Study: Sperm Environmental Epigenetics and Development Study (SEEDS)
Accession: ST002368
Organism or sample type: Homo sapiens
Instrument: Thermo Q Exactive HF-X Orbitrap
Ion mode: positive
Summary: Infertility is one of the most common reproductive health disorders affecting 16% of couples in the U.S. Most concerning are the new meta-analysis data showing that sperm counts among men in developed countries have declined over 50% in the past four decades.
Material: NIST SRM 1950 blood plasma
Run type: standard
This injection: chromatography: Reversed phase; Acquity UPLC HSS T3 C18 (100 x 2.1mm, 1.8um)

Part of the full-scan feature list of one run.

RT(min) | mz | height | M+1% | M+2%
13.79 | 128.1072 | 2.6e5 | - | -
13.79 | 154.0036 | 2.6e5 | - | -
13.79 | 305.1570 | 2.5e5 | - | -
13.81 | 110.0597 | 2.3e5 | - | -
13.81 | 187.1330 | 2.1e5 | - | -
13.84 | 257.1512 | 8.1e6 | - | -
13.84 | 179.1066 | 7.2e5 | - | -
13.84 | 249.0257 | 4.6e5 | - | -
13.84 | 157.0022 | 2.9e5 | - | -
13.84 | 173.0068 | 2.8e5 | - | -
13.84 | 142.9494 | 2.7e5 | - | -
13.84 | 123.0034 | 2.2e5 | - | -
13.87 | 337.2348 | 1.0e7 | - | -
13.87 | 129.0304 | 9.0e6 | - | -
13.87 | 253.2138 | 8.9e6 | - | -
13.87 | 201.0435 | 5.0e6 | - | -
13.87 | 141.0503 | 4.8e6 | - | -
13.87 | 217.0159 | 1.4e6 | - | -
13.87 | 199.1694 | 8.5e5 | - | -
13.87 | 209.0333 | 6.1e5 | - | -
13.87 | 274.0165 | 3.6e5 | - | -
13.87 | 171.9792 | 3.6e5 | - | -
13.87 | 109.0762 | 2.9e5 | - | -
13.87 | 152.9855 | 2.9e5 | - | -
13.87 | 111.1170 | 2.6e5 | - | -
13.89 | 122.9750 | 1.1e7 | - | -
13.89 | 133.0347 | 7.4e6 | 3 | 50
13.89 | 256.0060 | 4.8e5 | - | -
13.89 | 140.9805 | 4.4e5 | - | -
13.89 | 168.0306 | 4.0e5 | - | -
13.89 | 247.0588 | 3.8e5 | - | -
13.89 | 329.0051 | 2.6e5 | - | -
13.89 | 308.9723 | 2.5e5 | - | -
13.89 | 124.0395 | 2.4e5 | - | -
13.89 | 258.9882 | 2.4e5 | - | -
13.92 | 269.9853 | 4.0e5 | - | -
13.92 | 236.0716 | 3.3e5 | - | -
13.92 | 118.1252 | 2.9e5 | - | -
13.92 | 185.0660 | 2.6e5 | - | -
13.92 | 100.9321 | 2.4e5 | - | -
